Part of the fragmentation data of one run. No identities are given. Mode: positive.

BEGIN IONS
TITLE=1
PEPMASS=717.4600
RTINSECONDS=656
700.372 100
644.320 33
191.117 11
532.136 8
588.320 4
410.236 4
698.877 2
701.076 2
END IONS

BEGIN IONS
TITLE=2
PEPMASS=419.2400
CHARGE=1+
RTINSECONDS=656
401.351 100
363.328 35
402.292 23
361.282 16
359.260 14
400.715 11
331.340 9
373.421 8
377.260 8
319.254 7
337.263 6
345.287 6
375.251 5
275.117 5
305.287 5
384.336 4
247.163 4
293.137 4
251.171 4
355.414 4
163.114 4
291.250 4
357.307 3
307.327 3
342.260 3
158.166 3
341.393 3
289.322 3
267.265 3
253.096 3
99.091 3
368.262 3
263.244 3
360.167 3
195.167 3
309.223 2
END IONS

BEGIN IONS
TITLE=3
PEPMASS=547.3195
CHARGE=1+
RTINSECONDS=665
529.434 100
530.374 35
487.199 24
417.171 21
237.213 18
528.509 18
489.409 14
511.425 11
485.480 11
311.244 10
459.407 7
447.330 6
361.226 6
503.404 6
473.261 5
501.373 5
415.302 5
512.429 5
433.300 5
483.709 5
359.241 4
357.137 4
471.180 4
123.051 4
135.070 4
335.290 4
295.163 4
431.360 4
293.282 3
281.243 3
453.254 3
137.098 3
403.347 3
427.234 3
341.084 3
387.246 3
END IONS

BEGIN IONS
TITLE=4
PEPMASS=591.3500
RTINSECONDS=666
573.487 100
574.441 36
531.361 28
533.269 27
461.322 25
572.611 15
503.392 13
556.479 11
555.536 9
529.584 9
491.428 8
547.469 7
515.423 7
477.485 6
313.209 6
517.448 5
497.186 5
403.311 5
528.621 5
289.241 5
391.255 5
545.571 5
345.229 5
325.232 5
287.240 5
433.334 5
405.335 5
361.294 5
431.437 4
291.219 4
347.099 4
489.441 4
417.342 4
419.439 4
329.151 4
544.667 4
END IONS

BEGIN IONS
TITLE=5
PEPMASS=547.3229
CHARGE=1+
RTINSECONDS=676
529.404 100
530.386 49
528.729 21
417.255 15
311.224 13
487.433 13
489.352 12
511.288 10
503.330 8
459.427 7
501.500 7
219.216 7
512.350 6
473.402 5
453.266 5
471.302 5
538.929 5
519.114 5
472.386 5
485.412 4
446.878 4
363.281 4
341.202 4
488.651 4
237.272 4
317.346 4
309.193 4
352.949 4
343.334 4
491.417 4
399.270 3
470.392 3
123.138 3
427.416 3
361.244 3
269.093 3
END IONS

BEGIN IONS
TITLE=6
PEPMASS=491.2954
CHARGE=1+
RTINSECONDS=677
474.365 100
475.243 60
473.384 50
362.307 42
432.326 37
123.127 24
431.529 19
113.080 17
157.145 15
429.324 15
457.334 15
111.068 15
404.213 14
403.352 13
137.119 12
417.346 11
434.365 10
455.828 10
415.293 10
345.205 9
141.141 8
109.136 8
391.249 8
131.094 8
181.192 8
441.256 8
445.438 7
231.135 7
377.204 7
433.481 7
264.269 7
318.970 6
248.204 6
155.135 6
392.359 6
169.103 6
END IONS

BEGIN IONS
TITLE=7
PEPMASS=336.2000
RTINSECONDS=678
318.223 100
319.225 33
276.131 20
97.075 13
290.300 13
248.250 10
300.202 10
294.709 10
278.201 9
222.206 9
301.213 8
218.159 7
292.232 7
277.187 7
113.037 6
208.265 6
180.076 6
123.040 5
115.148 5
181.179 5
109.118 5
204.176 5
317.347 5
285.231 5
308.123 5
137.104 5
192.119 5
182.164 4
191.157 4
251.201 4
149.191 4
139.083 4
236.264 4
193.084 4
258.291 3
274.331 3
END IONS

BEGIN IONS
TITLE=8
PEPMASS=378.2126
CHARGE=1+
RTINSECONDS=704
360.271 100
99.085 75
361.111 68
115.157 62
97.061 50
248.260 44
156.969 34
141.067 33
111.123 30
122.982 27
289.254 26
318.161 24
137.157 24
101.077 24
94.917 23
113.103 20
342.153 20
343.112 20
171.128 18
359.413 18
311.275 14
336.360 14
290.334 13
159.169 12
142.113 11
222.177 11
332.409 10
287.269 9
320.358 9
319.268 9
165.138 9
215.036 8
293.305 8
98.063 8
138.125 7
363.416 7
END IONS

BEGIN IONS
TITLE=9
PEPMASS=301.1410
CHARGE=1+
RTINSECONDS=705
283.261 100
284.248 41
171.128 38
255.240 34
241.197 28
199.159 28
245.142 28
213.192 26
282.231 23
219.124 20
259.185 17
189.124 16
273.197 16
257.173 14
177.172 12
227.213 12
253.152 12
201.187 11
243.146 10
163.199 10
265.262 10
155.175 9
111.119 8
238.293 7
179.225 7
191.041 7
212.100 7
197.171 7
187.049 6
165.133 6
129.087 6
205.065 5
135.126 5
69.010 5
150.112 5
231.162 5
END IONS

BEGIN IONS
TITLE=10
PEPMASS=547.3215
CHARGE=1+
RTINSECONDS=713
529.398 100
530.345 42
417.331 16
489.349 13
528.494 13
487.360 12
511.382 10
459.357 10
512.322 9
311.250 9
485.413 7
471.283 7
403.476 7
503.371 6
473.317 6
343.240 5
501.472 5
413.361 5
377.271 5
267.233 4
253.186 4
538.273 4
303.208 4
416.663 4
445.411 4
443.334 4
470.355 4
269.169 4
458.688 4
360.993 3
373.305 3
455.384 3
387.461 3
123.095 3
359.259 3
221.102 3
END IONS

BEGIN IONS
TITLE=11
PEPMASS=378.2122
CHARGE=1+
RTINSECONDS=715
360.235 100
99.032 65
113.117 61
97.051 58
115.149 55
361.233 51
359.364 46
157.096 46
248.207 38
100.981 37
123.151 34
327.201 25
318.151 24
111.091 24
137.169 23
343.272 22
95.127 20
159.184 17
231.125 17
363.116 16
319.356 16
289.142 13
125.135 13
332.264 13
302.068 12
121.098 11
131.111 11
342.222 11
320.330 10
264.300 10
290.252 9
171.183 9
149.150 9
151.074 8
221.869 8
341.405 8
END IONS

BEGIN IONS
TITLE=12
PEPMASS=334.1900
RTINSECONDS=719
317.163 100
316.238 72
113.115 20
123.091 19
149.139 19
299.020 17
169.161 16
115.155 15
167.177 13
99.133 13
249.172 9
267.107 9
187.182 8
229.258 7
194.062 6
298.112 6
288.128 6
109.148 5
199.083 5
155.202 4
131.168 4
290.209 4
271.071 4
283.301 4
205.243 4
153.177 4
185.192 4
257.286 4
269.072 3
305.719 3
203.240 3
259.260 3
302.303 3
270.285 3
END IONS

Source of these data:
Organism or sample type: Homo sapiens
Instrument: LTQ Orbitrap Velos
Study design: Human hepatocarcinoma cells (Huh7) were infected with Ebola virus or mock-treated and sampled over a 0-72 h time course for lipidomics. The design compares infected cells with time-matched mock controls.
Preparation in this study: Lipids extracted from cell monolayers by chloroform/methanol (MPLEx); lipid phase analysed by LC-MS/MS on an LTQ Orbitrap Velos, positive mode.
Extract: chloroform/methanol lipid phase (MPLEx)
Time: 48 h
Material: hepatocarcinoma cell line cells
Method: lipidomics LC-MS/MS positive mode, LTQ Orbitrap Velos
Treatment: Ebola virus infection
Study: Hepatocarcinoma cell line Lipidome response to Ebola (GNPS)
